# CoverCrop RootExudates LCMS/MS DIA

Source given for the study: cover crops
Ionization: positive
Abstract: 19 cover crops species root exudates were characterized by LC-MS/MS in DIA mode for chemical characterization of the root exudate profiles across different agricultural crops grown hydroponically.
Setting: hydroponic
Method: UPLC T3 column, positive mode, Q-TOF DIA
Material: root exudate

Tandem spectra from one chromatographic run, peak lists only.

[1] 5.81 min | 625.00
Peak m/z	Rel. Int. %
315.1780	100.0
367.1520	68.9
222.1276	50.4
463.2866	34.6
151.0628	31.9
240.1750	24.0
345.1696	22.1
244.2065	18.8
173.0467	17.9
425.1823	16.8
303.2061	16.4
368.1553	15.1
316.1814	14.9
403.2270	13.6
238.1594	13.5
223.1322	13.5
279.0938	13.1
604.3343	13.0
224.1426	13.0
221.1269	12.8
201.0482	12.4
208.1115	12.0
226.1591	10.7
115.0541	10.7
84.9602	10.7
475.2537	10.4
477.2596	10.2
389.1947	9.7

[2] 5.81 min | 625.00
Peak m/z	Rel. Int. %
222.1281	100.0
315.1784	74.7
367.1514	74.5
463.2874	31.0
151.0631	28.6
240.1753	24.5
223.1319	22.0
303.2072	21.8
345.1706	21.4
221.1273	18.8
244.2062	17.6
604.3347	17.6
207.1046	16.1
368.1555	14.4
173.0475	14.1
442.2473	14.0
403.2280	13.8
425.1811	13.7
224.1428	12.4
316.1824	12.1
84.9601	11.0
201.0473	10.5
279.0945	10.5
208.1110	9.9
238.1596	9.9
477.2663	9.5
115.0541	9.5
513.1373	8.8

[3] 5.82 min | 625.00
Peak m/z	Rel. Int. %
222.1286	100.0
367.1523	38.1
315.1785	36.5
223.1321	20.1
463.2885	19.7
240.1754	18.3
604.3347	16.8
244.2062	16.0
151.0628	15.8
303.2072	14.1
221.1269	12.4
207.1045	12.3
345.1712	11.9
442.2465	10.2
604.8379	8.9
403.2283	8.0
84.9602	8.0
173.0480	7.9
513.1385	7.9
425.1830	7.6
368.1569	7.5
279.0937	7.4
209.1188	7.1
201.0475	6.7
165.0708	6.5
152.0657	6.2
477.2629	6.2
210.1278	5.6

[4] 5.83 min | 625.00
Peak m/z	Rel. Int. %
222.1283	100.0
244.2061	28.9
315.1779	23.7
367.1520	21.7
223.1320	20.5
463.2875	18.6
240.1749	18.4
604.3349	15.6
151.0629	14.9
207.1046	12.9
221.1265	12.5
209.1180	12.4
442.2458	11.5
513.1378	11.4
303.2067	11.2
604.8384	8.8
403.2289	7.8
201.0484	7.4
279.0943	7.3
345.1715	7.3
425.1820	6.8
84.9603	6.8
246.2430	6.6
152.0662	6.5
165.0704	6.4
252.1747	6.1
507.3131	6.0
173.0465	5.6

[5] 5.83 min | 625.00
Peak m/z	Rel. Int. %
222.1284	100.0
244.2063	55.7
209.1178	30.4
246.2427	29.8
240.1754	26.0
463.2873	23.1
151.0630	21.1
223.1327	20.7
315.1784	17.7
513.1379	15.7
207.1044	14.3
442.2461	13.0
604.3361	12.8
367.1514	11.8
403.2272	11.7
245.2091	10.9
221.0747	10.4
221.1250	10.3
210.1243	10.2
519.2791	9.6
303.2071	9.1
279.0933	9.1
201.0480	8.9
252.1749	8.7
507.3129	8.4
425.1819	8.4
177.0501	8.0
152.0670	7.9

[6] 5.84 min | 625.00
Peak m/z	Rel. Int. %
244.2064	100.0
222.1283	95.8
246.2437	94.8
209.1178	70.6
221.0748	51.1
240.1753	46.4
151.0628	36.4
177.0494	34.4
463.2878	30.9
223.1334	21.0
513.1377	20.9
519.2784	20.6
210.1248	19.7
403.2285	18.9
245.2097	18.3
315.1784	18.2
150.0371	16.1
206.0553	16.0
207.1043	15.1
247.2463	14.6
201.0479	14.5
273.1109	13.8
84.9598	13.7
507.3132	13.4
252.1756	13.2
320.1111	13.2
228.2335	12.9
442.2455	12.8

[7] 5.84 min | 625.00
Peak m/z	Rel. Int. %
246.2433	100.0
221.0750	96.6
209.1178	75.3
244.2064	66.2
177.0491	59.6
222.1285	38.2
240.1755	37.4
151.0627	32.2
150.0374	29.8
136.0220	22.3
463.2876	22.0
519.2792	19.9
210.1247	19.7
206.0552	17.5
320.1115	15.6
273.1105	15.0
109.0113	14.7
228.2322	14.7
247.2465	14.4
403.2284	13.8
289.1053	13.7
275.0899	13.0
507.3128	12.6
222.0772	12.5
201.0480	12.0
245.2090	11.5
315.1786	11.0
279.0946	11.0

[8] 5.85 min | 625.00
Peak m/z	Rel. Int. %
221.0748	100.0
177.0486	61.8
209.1178	58.3
246.2431	51.1
150.0372	33.1
244.2065	27.4
136.0223	24.8
240.1751	20.7
151.0626	17.5
109.0112	17.0
210.1240	13.5
222.0779	13.4
519.2783	13.0
206.0552	13.0
320.1114	12.3
463.2871	11.7
222.1279	11.3
289.1050	10.5
273.1104	10.3
275.0904	10.0
117.0616	9.9
139.0400	9.8
507.3129	8.8
247.2469	8.2
403.2283	8.0
315.1789	7.6
178.0518	7.2
105.0681	7.0

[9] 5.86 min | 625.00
Peak m/z	Rel. Int. %
221.0748	100.0
177.0487	59.5
209.1178	46.7
150.0371	31.3
246.2434	24.9
136.0222	23.5
109.0112	16.6
222.0776	13.0
244.2066	12.5
240.1750	12.3
206.0554	10.7
320.1107	10.3
151.0628	10.0
210.1230	9.9
519.2777	9.3
273.1104	8.7
228.1748	8.5
289.1053	8.3
275.0895	8.3
318.2431	7.5
117.0596	7.3
139.0400	7.3
463.2869	7.0
178.0523	7.0
507.3132	6.9
300.2323	6.4
91.0546	5.8
223.0720	5.8

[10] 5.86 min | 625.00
Peak m/z	Rel. Int. %
221.0751	100.0
177.0488	59.4
209.1178	41.3
150.0375	30.1
136.0224	24.6
109.0113	16.3
228.1753	15.9
222.0778	12.9
246.2437	11.5
318.2436	10.6
206.0555	9.5
244.2067	9.3
240.1755	9.3
320.1108	8.5
519.2781	8.4
273.1111	8.2
210.1234	8.1
300.2332	7.9
507.3138	7.7
275.0901	7.6
289.1056	7.5
199.1361	6.7
151.0632	6.7
178.0522	6.3
139.0401	6.2
238.1595	5.7
91.0547	5.6
201.0487	5.6

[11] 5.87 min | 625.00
Peak m/z	Rel. Int. %
221.0746	100.0
177.0485	58.8
209.1177	40.0
228.1749	33.1
150.0370	31.0
136.0222	23.3
109.0110	15.7
199.1361	15.2
240.1748	12.6
519.2779	12.2
318.2429	12.0
222.0771	11.9
244.2057	10.2
206.0555	10.1
210.1240	9.8
507.3128	9.7
300.2325	9.2
238.1590	8.6
273.1102	8.5
320.1107	8.2
275.0896	7.6
151.0628	7.4
289.1045	7.3
117.0587	7.0
279.0937	6.8
201.0480	6.6
139.0393	6.5
403.2278	6.5

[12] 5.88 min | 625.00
Peak m/z	Rel. Int. %
221.0750	100.0
228.1750	67.0
177.0488	58.2
209.1178	39.9
150.0374	28.9
240.1751	28.1
199.1357	27.4
136.0223	22.7
519.2785	22.1
507.3138	17.3
244.2067	15.0
109.0111	14.9
222.1285	14.7
210.1260	14.5
345.1788	13.3
213.1525	13.3
389.2502	12.4
279.0941	12.4
238.1591	12.3
229.1778	12.3
222.0776	11.7
201.0474	11.7
403.2288	11.3
318.2427	10.8
184.1124	10.7
206.0555	10.2
151.0617	10.0
300.2329	9.5
